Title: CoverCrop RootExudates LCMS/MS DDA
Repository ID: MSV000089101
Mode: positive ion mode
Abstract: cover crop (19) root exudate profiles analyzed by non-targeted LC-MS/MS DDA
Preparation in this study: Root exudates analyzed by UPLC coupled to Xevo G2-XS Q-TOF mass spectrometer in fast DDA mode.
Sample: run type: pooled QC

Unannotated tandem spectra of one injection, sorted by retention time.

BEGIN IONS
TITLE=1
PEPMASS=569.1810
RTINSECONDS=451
107.084 37
203.109 58
207.073 59
207.114 66
225.083 42
337.167 58
386.689 41
413.214 42
432.681 53
460.200 100
497.284 61
532.283 59
534.285 37
552.370 38
END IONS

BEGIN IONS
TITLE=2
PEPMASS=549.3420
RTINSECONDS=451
298.270 59
305.165 82
312.089 59
364.293 71
410.198 89
411.170 57
426.008 62
430.745 59
440.207 100
503.314 94
503.341 65
508.107 86
531.239 60
531.483 62
END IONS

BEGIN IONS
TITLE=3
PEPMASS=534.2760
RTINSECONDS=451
217.135 35
229.053 25
265.105 20
294.247 26
310.182 18
348.224 19
365.125 18
443.223 30
455.389 19
488.268 30
502.349 25
506.263 48
516.264 19
534.281 100
END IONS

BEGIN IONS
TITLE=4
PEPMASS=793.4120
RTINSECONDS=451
165.133 2
191.119 2
309.194 2
350.135 1
364.256 4
387.238 1
481.256 2
493.135 2
617.740 1
627.270 3
685.991 2
776.868 5
783.739 2
793.421 100
END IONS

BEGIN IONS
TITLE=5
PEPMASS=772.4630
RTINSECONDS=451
215.131 100
216.128 7
216.137 17
218.804 8
303.176 9
303.190 15
347.206 16
347.223 9
397.154 8
576.847 7
710.367 7
737.422 12
754.486 9
772.468 37
END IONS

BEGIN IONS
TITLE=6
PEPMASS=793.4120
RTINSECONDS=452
166.059 3
247.174 2
273.307 3
416.178 5
526.184 5
598.786 4
640.304 3
678.004 3
692.277 3
708.755 2
749.239 3
776.342 3
776.380 3
793.418 100
END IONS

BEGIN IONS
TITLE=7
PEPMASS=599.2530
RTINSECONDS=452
112.117 54
215.114 72
224.143 57
229.061 47
234.153 100
307.210 58
355.166 87
375.728 77
485.690 46
529.702 90
533.239 46
553.830 94
559.125 51
599.259 52
END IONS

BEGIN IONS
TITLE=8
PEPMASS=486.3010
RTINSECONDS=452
121.108 30
152.107 64
217.155 100
221.102 26
252.194 27
263.100 55
288.101 26
309.188 45
315.278 33
330.144 34
365.093 24
425.291 24
446.218 31
446.293 32
END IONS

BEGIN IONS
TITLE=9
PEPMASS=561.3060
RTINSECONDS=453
125.096 22
133.088 12
157.086 15
171.100 33
227.132 39
231.116 7
292.152 7
355.210 14
373.224 30
414.210 7
520.373 7
543.315 19
544.339 8
561.306 100
END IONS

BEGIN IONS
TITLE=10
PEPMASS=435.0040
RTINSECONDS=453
100.974 37
112.117 53
139.051 46
175.012 49
198.160 41
207.067 52
266.180 38
269.140 38
345.142 44
382.251 43
394.174 57
403.248 37
417.266 100
419.250 41
END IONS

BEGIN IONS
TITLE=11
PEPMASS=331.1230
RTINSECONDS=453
97.070 35
98.985 100
116.074 35
123.125 58
199.076 55
203.163 33
204.170 33
225.157 52
250.182 37
253.203 53
274.274 55
291.174 65
306.261 39
314.152 49
END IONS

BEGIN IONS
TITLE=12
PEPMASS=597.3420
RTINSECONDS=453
177.154 60
217.114 50
258.087 54
265.107 47
268.219 59
367.216 50
370.240 56
414.208 61
419.305 100
432.208 53
547.356 74
554.325 84
557.175 56
579.353 84
END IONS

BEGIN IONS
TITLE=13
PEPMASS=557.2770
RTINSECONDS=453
79.054 56
101.072 65
113.121 66
131.001 48
133.096 54
137.088 43
188.119 54
195.100 49
240.136 47
281.142 52
290.154 56
391.225 61
424.221 49
436.205 100
END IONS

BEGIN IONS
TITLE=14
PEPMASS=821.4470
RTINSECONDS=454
186.113 1
425.100 1
506.227 1
527.263 1
544.141 1
584.231 1
615.089 1
638.109 1
715.310 1
755.244 1
779.932 1
796.347 1
804.340 1
821.454 100
END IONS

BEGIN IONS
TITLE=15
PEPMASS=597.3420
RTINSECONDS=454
155.097 56
171.077 100
230.053 40
444.250 43
450.289 38
468.245 55
501.219 46
522.831 42
535.367 46
557.174 96
557.275 65
579.345 44
580.178 81
589.273 39
END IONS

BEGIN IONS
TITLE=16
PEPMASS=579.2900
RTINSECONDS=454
229.057 35
265.105 37
310.223 39
468.211 36
469.772 42
493.696 52
496.350 49
497.274 41
500.333 40
550.270 38
557.811 42
561.304 57
562.845 100
570.285 40
END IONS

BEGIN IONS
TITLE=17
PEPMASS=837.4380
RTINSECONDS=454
289.231 6
328.113 5
339.113 22
339.126 31
390.294 7
429.214 6
543.128 15
543.149 15
544.165 15
601.219 15
785.417 8
794.257 6
828.876 8
837.440 100
END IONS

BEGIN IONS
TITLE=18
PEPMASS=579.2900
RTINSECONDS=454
87.045 63
133.095 64
197.147 72
207.060 76
229.047 60
339.124 54
419.228 55
488.253 55
513.113 61
550.298 57
550.790 65
551.292 93
570.301 87
570.769 100
END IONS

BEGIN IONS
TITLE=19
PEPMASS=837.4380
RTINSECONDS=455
339.130 100
340.128 31
454.344 18
522.378 16
543.129 28
543.150 78
543.169 15
589.955 18
630.341 16
637.403 15
645.273 21
711.256 18
832.341 22
835.600 20
END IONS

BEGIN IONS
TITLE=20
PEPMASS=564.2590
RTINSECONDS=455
139.017 38
212.199 40
215.074 38
233.197 46
244.112 49
349.135 46
395.173 94
395.230 86
427.717 97
508.788 38
518.332 39
519.279 100
526.261 46
556.315 44
END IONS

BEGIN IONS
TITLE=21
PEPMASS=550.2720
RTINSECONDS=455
147.101 12
163.095 18
293.189 10
302.017 16
306.217 13
361.157 9
362.157 19
395.086 11
395.140 11
408.197 16
447.218 10
451.243 15
533.305 9
550.277 100
END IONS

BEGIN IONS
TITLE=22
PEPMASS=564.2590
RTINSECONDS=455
124.044 24
207.069 21
337.200 19
368.659 32
395.178 19
409.157 18
418.209 19
418.236 19
432.236 38
503.290 26
523.221 22
534.162 23
546.145 18
564.265 100
END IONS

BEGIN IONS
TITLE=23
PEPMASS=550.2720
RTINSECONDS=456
187.108 44
189.120 62
225.112 65
261.145 44
264.163 43
299.745 65
345.300 53
371.132 100
402.204 55
435.110 41
452.196 56
467.342 40
469.291 43
502.431 47
END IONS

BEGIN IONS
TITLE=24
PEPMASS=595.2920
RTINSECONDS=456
209.076 27
209.085 64
229.067 26
317.128 66
360.289 45
407.197 39
407.212 55
408.201 29
409.208 45
409.223 100
409.238 40
435.209 92
514.767 25
560.340 26
END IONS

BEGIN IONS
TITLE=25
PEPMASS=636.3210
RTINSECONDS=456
152.147 52
175.111 49
266.123 48
299.166 34
334.677 100
349.171 39
373.182 34
402.216 33
405.285 62
466.269 30
494.140 38
525.281 53
564.281 29
602.341 54
END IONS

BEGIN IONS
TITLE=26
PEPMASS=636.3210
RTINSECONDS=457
87.047 3
129.069 2
278.174 2
278.191 2
284.130 3
289.137 2
412.239 4
488.247 2
534.273 3
555.122 2
580.275 2
590.706 4
600.844 2
636.329 100
END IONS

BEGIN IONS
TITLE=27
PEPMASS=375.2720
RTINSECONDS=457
109.088 90
151.121 72
233.210 35
258.230 52
259.207 35
261.210 78
261.944 77
273.120 44
277.165 42
303.173 38
334.196 56
335.240 100
340.191 35
343.288 38
END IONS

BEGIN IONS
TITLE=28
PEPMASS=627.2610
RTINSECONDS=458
89.066 20
213.118 12
237.151 15
326.731 11
341.661 13
375.193 11
383.140 23
439.161 100
440.184 20
453.172 17
453.187 46
473.766 10
490.236 21
490.251 15
END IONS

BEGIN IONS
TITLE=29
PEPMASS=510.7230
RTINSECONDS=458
95.085 13
142.086 9
160.026 9
185.133 11
188.164 11
261.029 17
335.027 25
395.053 9
481.088 100
481.113 11
490.234 61
490.728 35
490.751 9
491.243 11
END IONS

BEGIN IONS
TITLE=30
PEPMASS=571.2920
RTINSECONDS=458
83.084 22
125.096 55
153.091 23
157.084 23
157.091 18
171.104 100
227.121 28
227.131 46
245.138 49
338.114 19
383.204 53
397.235 31
421.464 23
571.290 32
END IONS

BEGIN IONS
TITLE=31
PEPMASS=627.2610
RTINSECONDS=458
111.089 18
171.118 20
207.068 15
223.167 16
227.060 18
227.137 65
283.086 21
383.143 21
393.212 16
439.165 100
439.184 76
440.163 23
453.170 22
453.189 58
END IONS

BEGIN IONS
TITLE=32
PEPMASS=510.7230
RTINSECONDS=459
173.131 10
177.166 14
261.030 20
271.058 18
275.003 12
335.028 35
407.089 42
408.082 15
481.085 100
481.108 25
482.089 41
490.237 63
490.735 57
505.096 11
END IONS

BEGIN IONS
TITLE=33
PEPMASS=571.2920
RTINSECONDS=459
125.096 41
139.073 26
171.102 100
213.112 35
227.121 47
227.132 70
245.140 46
355.083 24
365.198 27
383.204 83
397.211 24
397.229 51
553.291 34
571.291 73
END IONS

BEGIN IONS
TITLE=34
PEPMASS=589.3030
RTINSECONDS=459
125.097 28
171.101 38
213.112 57
227.122 23
227.134 73
245.144 27
383.208 86
397.225 57
401.215 100
415.240 55
535.298 24
553.296 42
571.317 41
589.311 58
END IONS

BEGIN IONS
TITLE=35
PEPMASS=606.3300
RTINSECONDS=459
157.087 46
213.118 26
222.156 21
227.130 100
383.210 90
397.228 64
401.212 93
401.229 73
402.223 31
415.233 63
535.292 26
553.304 64
565.125 48
571.313 55
END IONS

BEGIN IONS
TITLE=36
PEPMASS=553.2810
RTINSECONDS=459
139.075 33
153.096 100
171.109 21
213.122 26
227.130 45
227.143 27
291.160 20
304.235 19
305.203 18
381.245 25
428.244 26
449.089 20
457.711 32
507.189 27
END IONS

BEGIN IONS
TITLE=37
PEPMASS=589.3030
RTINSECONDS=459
157.085 20
171.103 48
213.112 26
227.128 100
383.197 36
383.212 20
384.216 28
397.224 49
401.212 45
415.239 25
535.284 18
553.297 25
571.309 16
589.307 28
END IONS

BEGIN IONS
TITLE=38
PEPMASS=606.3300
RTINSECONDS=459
213.118 28
227.127 75
227.134 44
383.211 72
397.225 45
401.217 97
415.231 100
528.185 30
535.294 44
553.301 49
553.332 35
565.139 81
571.322 94
572.326 64
END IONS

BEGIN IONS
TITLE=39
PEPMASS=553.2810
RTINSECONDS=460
154.097 14
171.103 12
207.066 13
227.123 13
227.134 29
291.158 19
323.197 16
338.179 29
379.225 14
415.275 23
480.268 13
532.974 16
536.393 16
553.275 100
END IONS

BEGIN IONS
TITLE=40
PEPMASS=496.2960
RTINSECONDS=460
100.111 8
112.116 12
152.109 100
153.109 11
170.129 16
181.126 7
196.184 6
252.186 9
252.200 17
270.212 6
304.948 6
395.160 7
457.093 6
496.296 19
END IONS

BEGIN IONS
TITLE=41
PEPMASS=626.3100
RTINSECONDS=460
203.184 30
218.128 53
252.137 28
332.151 38
356.249 27
371.183 53
439.163 30
448.017 26
522.901 29
540.541 41
541.176 26
585.328 31
586.386 28
626.306 100
END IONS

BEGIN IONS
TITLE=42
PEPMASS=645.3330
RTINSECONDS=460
277.125 7
335.118 8
341.180 9
415.231 11
433.201 10
523.158 9
530.612 16
542.132 8
562.328 8
563.107 8
601.358 7
616.855 10
623.867 13
645.338 100
END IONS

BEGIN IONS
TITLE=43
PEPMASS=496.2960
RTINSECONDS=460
100.058 7
124.113 10
125.114 7
135.083 8
149.023 8
152.107 100
169.108 9
170.121 9
227.130 7
252.196 45
253.212 7
275.229 15
394.185 7
424.361 8
END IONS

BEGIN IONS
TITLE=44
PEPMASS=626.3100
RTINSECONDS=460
169.097 77
182.137 99
210.149 49
299.215 53
339.188 53
402.160 49
425.153 51
426.192 71
491.503 49
525.295 64
591.343 64
597.845 100
599.293 56
609.087 57
END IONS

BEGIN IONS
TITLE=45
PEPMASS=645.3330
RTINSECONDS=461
112.110 3
227.131 3
265.114 4
363.102 6
397.235 5
457.188 4
457.248 3
457.263 3
469.307 4
505.051 3
523.154 4
565.141 3
583.162 3
645.341 100
END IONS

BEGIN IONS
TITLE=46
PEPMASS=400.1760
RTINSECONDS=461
106.036 62
137.100 40
182.124 25
199.094 22
282.136 57
283.118 29
284.131 49
297.168 50
298.135 35
307.200 26
314.350 34
344.140 100
355.228 50
359.142 47
END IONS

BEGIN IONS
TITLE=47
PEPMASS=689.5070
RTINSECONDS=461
177.121 56
191.096 88
289.206 88
335.768 88
357.185 53
409.150 63
430.248 86
445.462 100
534.378 53
567.125 47
597.813 47
671.374 86
671.467 67
672.358 82
END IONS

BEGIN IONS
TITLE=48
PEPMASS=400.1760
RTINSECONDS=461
175.104 39
264.218 35
281.149 37
283.108 38
283.120 87
284.120 100
297.180 30
319.127 33
328.142 41
328.155 42
328.170 38
344.163 51
355.204 41
355.217 72
END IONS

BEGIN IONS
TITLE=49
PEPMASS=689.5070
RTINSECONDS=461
140.075 33
211.214 36
437.699 36
465.111 53
475.205 31
478.931 73
494.691 63
567.128 85
591.501 32
596.346 33
607.878 100
618.181 61
635.436 34
674.340 92
END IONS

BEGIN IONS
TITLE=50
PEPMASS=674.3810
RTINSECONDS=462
129.018 54
133.088 79
185.087 77
186.085 45
313.160 100
313.169 43
329.992 88
371.228 42
404.961 43
420.308 57
552.162 48
553.095 47
606.850 43
657.376 53
END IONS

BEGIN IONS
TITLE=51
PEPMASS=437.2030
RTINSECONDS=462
146.981 26
146.986 54
157.084 88
157.091 29
219.046 30
221.061 44
237.044 19
237.054 45
321.149 23
337.141 100
337.152 67
337.167 18
338.141 19
391.203 17
END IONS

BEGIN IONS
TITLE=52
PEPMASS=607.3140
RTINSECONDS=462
237.157 6
253.146 5
273.117 5
282.134 7
329.137 100
330.133 7
330.157 5
419.246 8
511.105 5
512.277 8
529.763 5
555.394 7
566.118 6
577.811 10
END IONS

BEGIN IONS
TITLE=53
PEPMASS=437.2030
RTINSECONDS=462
143.061 13
146.984 23
157.085 26
157.094 11
164.995 11
219.037 19
221.060 20
237.051 19
256.235 10
321.147 14
322.144 10
337.138 100
338.141 15
393.270 10
END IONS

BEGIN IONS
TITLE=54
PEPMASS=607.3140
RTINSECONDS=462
112.112 10
189.090 12
329.136 100
329.151 49
330.126 14
330.144 20
331.108 14
375.021 9
398.232 10
434.288 16
507.293 9
566.144 14
567.148 9
607.317 60
END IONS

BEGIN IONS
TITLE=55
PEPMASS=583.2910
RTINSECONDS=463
141.103 6
153.119 7
169.085 14
171.101 14
245.134 7
277.108 6
295.128 6
395.215 11
413.213 6
463.181 6
516.719 8
543.131 17
543.155 100
573.305 15
END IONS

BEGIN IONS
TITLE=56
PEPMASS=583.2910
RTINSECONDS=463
81.074 6
141.088 8
153.086 7
171.101 31
231.107 11
331.126 7
413.222 6
428.180 8
445.254 10
511.159 7
525.185 6
543.149 100
559.291 10
566.373 6
END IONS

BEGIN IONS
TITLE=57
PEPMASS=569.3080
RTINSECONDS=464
107.093 52
112.116 49
123.087 73
149.072 49
203.157 51
265.109 100
279.139 68
324.087 80
345.130 46
355.088 65
405.247 95
409.223 95
495.252 49
537.227 47
END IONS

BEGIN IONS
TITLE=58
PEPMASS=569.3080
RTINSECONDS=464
103.077 13
133.094 19
207.060 13
221.136 17
231.056 13
265.121 20
298.223 19
356.667 14
381.227 36
409.210 30
409.226 100
410.221 29
503.166 17
511.234 21
END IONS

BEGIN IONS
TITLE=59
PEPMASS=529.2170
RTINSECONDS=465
141.916 22
149.096 26
171.103 22
189.059 39
207.064 37
207.072 23
213.117 26
215.129 22
297.045 27
337.088 51
355.088 100
413.126 41
489.691 33
494.308 30
END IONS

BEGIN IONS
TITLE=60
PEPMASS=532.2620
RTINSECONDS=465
144.081 26
155.078 42
162.109 23
243.103 28
246.116 25
350.103 24
388.184 14
404.947 15
422.357 39
449.244 16
486.300 14
491.745 25
530.395 16
532.264 100
END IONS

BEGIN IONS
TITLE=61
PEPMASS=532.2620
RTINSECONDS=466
89.062 32
112.112 27
136.131 35
191.146 36
221.146 33
225.115 41
333.152 42
351.074 47
359.156 31
411.270 45
485.271 44
486.403 42
491.270 35
532.255 100
END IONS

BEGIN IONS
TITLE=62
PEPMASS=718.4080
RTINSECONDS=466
321.192 84
324.137 66
331.190 77
401.005 100
405.284 82
491.718 73
533.783 86
630.792 84
647.296 75
659.774 89
673.395 68
679.063 95
698.370 93
701.438 86
END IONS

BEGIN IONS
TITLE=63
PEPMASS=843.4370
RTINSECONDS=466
227.123 1
265.113 1
469.263 4
534.267 2
567.279 2
601.263 2
623.232 1
643.849 3
645.071 2
645.853 3
659.397 5
797.302 4
826.485 2
843.438 100
END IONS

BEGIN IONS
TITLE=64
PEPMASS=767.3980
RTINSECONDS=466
221.131 1
307.212 1
365.158 1
387.161 1
560.277 1
597.972 1
617.293 2
626.323 1
650.346 1
694.357 1
702.363 1
753.881 1
759.269 1
767.404 100
END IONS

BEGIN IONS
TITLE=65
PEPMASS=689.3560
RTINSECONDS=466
89.059 7
101.059 9
101.068 17
262.137 6
307.156 10
314.125 8
345.138 9
381.267 9
388.225 11
580.394 7
600.851 9
633.106 7
644.240 10
689.349 100
END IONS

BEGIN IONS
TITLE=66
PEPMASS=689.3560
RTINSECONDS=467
101.058 41
101.066 39
181.058 41
231.168 41
377.085 49
387.167 33
471.075 100
484.170 41
540.728 33
548.208 34
567.123 44
648.357 48
649.238 42
660.352 46
END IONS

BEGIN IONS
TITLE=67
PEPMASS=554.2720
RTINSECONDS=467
59.048 31
117.100 31
125.105 32
131.073 34
221.087 34
233.163 31
237.090 72
254.207 29
274.143 31
338.227 27
460.225 34
466.360 53
526.241 35
554.269 100
END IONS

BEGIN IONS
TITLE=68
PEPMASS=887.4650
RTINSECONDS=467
333.201 1
537.264 2
573.224 2
591.345 1
597.275 2
638.311 1
708.159 2
724.299 1
733.239 2
738.157 2
798.707 3
841.344 1
845.481 1
887.466 100
END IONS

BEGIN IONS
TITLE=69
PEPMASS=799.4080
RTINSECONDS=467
306.138 6
329.139 8
329.268 6
337.139 6
444.022 7
462.197 7
630.388 7
653.297 10
656.509 6
694.375 6
700.197 7
783.421 13
783.453 7
799.417 100
END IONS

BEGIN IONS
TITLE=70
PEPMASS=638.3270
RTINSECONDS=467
194.117 55
367.213 63
417.219 55
427.214 62
440.748 68
472.314 54
485.172 57
501.846 92
526.737 55
552.803 68
593.341 82
597.261 100
598.273 69
604.339 62
END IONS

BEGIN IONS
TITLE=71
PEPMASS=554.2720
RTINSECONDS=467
117.096 43
199.144 45
253.226 44
266.215 48
283.239 68
311.124 46
353.321 59
448.362 48
492.764 100
513.284 43
524.318 48
536.454 52
537.297 73
539.770 43
END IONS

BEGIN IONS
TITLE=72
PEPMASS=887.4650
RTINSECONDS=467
198.086 1
223.007 1
277.169 1
637.277 2
656.211 1
770.451 1
789.431 1
828.368 1
835.435 6
844.146 2
846.285 1
870.363 2
881.827 3
887.463 100
END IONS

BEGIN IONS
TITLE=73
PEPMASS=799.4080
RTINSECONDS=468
209.119 4
239.146 5
410.185 4
426.239 6
514.210 6
527.465 5
528.264 5
671.217 4
747.086 5
748.839 5
759.377 6
762.316 4
783.441 7
799.415 100
END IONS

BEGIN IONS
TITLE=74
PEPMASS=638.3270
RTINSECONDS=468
243.130 58
295.127 60
332.271 58
367.205 66
372.687 61
539.279 100
539.295 85
553.557 81
559.333 67
588.272 64
597.269 96
597.308 85
599.329 99
604.344 81
END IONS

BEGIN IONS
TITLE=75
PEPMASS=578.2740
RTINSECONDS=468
178.089 18
207.068 27
207.084 31
214.194 16
286.126 28
355.077 15
390.197 25
413.127 18
425.187 100
450.120 14
453.298 27
478.145 15
478.171 16
570.307 18
END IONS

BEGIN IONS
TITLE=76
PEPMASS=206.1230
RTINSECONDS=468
84.958 14
94.063 100
94.070 41
95.066 12
118.069 12
119.089 17
121.031 27
143.035 11
148.087 19
148.112 12
149.024 29
156.100 13
157.098 21
179.074 13
END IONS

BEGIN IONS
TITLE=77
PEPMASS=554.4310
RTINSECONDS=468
103.081 27
131.071 26
138.131 20
207.102 21
253.235 100
265.249 24
266.218 29
284.225 31
301.247 41
353.322 55
354.332 27
466.364 39
509.297 22
536.452 29
END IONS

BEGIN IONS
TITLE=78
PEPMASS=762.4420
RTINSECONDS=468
89.059 53
131.067 23
162.137 26
185.083 49
313.169 100
346.155 34
459.289 32
474.230 38
492.236 44
548.295 37
626.336 25
744.377 28
745.434 26
762.446 49
END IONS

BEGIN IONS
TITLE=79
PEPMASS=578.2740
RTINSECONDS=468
100.116 8
127.115 8
279.092 8
302.070 10
390.190 20
409.187 9
413.116 8
413.138 12
425.181 100
425.195 28
436.216 9
466.115 11
497.291 9
561.304 9
END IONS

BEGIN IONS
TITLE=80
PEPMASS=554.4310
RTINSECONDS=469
166.126 36
253.230 76
255.211 36
265.226 37
266.211 50
284.223 57
352.329 49
353.303 43
353.323 100
353.335 57
418.269 93
466.390 42
536.427 38
536.452 100
END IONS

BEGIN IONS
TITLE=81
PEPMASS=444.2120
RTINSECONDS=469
135.076 39
135.085 53
151.093 21
161.097 28
173.093 30
209.121 57
234.110 100
234.124 89
235.116 47
245.202 25
324.704 49
363.265 37
364.243 19
444.211 49
END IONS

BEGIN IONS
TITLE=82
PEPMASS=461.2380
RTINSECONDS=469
112.112 4
135.077 10
173.093 7
207.073 4
209.118 19
234.114 100
235.115 14
251.169 5
272.213 5
311.217 3
355.243 3
379.112 4
403.190 4
415.287 4
END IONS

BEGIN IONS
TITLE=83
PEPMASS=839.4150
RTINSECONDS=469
275.214 4
291.167 4
295.139 7
333.234 7
461.306 5
471.266 11
475.269 4
567.275 100
568.267 15
568.290 10
586.166 4
674.660 4
773.620 6
839.417 55
END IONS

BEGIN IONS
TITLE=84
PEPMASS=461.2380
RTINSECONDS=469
173.098 14
209.116 20
234.114 100
234.136 5
235.115 9
238.141 4
251.170 6
267.132 6
293.109 5
299.164 5
309.239 5
359.231 5
421.216 5
461.233 13
END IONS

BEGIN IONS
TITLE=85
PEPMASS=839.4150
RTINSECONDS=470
322.117 8
452.229 6
455.154 8
562.159 7
567.278 100
568.276 28
568.301 10
573.788 7
640.342 9
704.352 8
796.514 8
799.148 7
820.274 10
839.424 61
END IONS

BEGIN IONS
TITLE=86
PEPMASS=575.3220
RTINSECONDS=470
125.093 14
125.101 17
126.095 17
171.102 52
171.111 20
227.129 100
245.140 13
369.230 75
387.245 45
397.216 16
415.236 34
539.324 33
557.333 13
575.323 25
END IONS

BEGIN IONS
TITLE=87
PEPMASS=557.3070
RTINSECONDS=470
97.096 12
125.096 28
125.104 16
143.107 21
171.102 100
172.107 9
227.128 47
227.136 17
277.182 10
324.139 12
332.768 10
369.228 31
539.296 12
539.318 11
END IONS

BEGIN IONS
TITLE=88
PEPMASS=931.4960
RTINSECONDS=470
316.092 1
567.250 1
627.338 1
632.289 1
777.416 2
798.990 2
874.307 1
878.314 1
891.468 2
913.151 2
913.447 3
914.494 2
923.447 1
931.493 100
END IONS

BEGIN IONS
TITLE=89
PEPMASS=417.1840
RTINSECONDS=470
168.055 6
173.142 5
206.129 7
233.229 5
249.078 7
249.086 7
289.114 100
290.118 7
299.110 5
317.171 5
318.215 9
320.193 9
334.849 5
371.182 6
END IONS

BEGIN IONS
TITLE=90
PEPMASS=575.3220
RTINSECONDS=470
125.094 26
125.102 14
171.102 90
227.119 18
227.130 77
245.133 30
299.170 15
369.228 100
387.238 80
397.229 21
415.228 29
539.330 52
540.336 17
557.346 38
END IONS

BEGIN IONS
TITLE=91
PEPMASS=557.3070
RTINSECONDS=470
97.102 13
125.096 19
133.089 9
153.091 11
171.103 100
171.139 15
172.109 13
227.128 52
245.147 10
259.169 9
369.230 36
397.229 11
475.269 7
539.327 10
END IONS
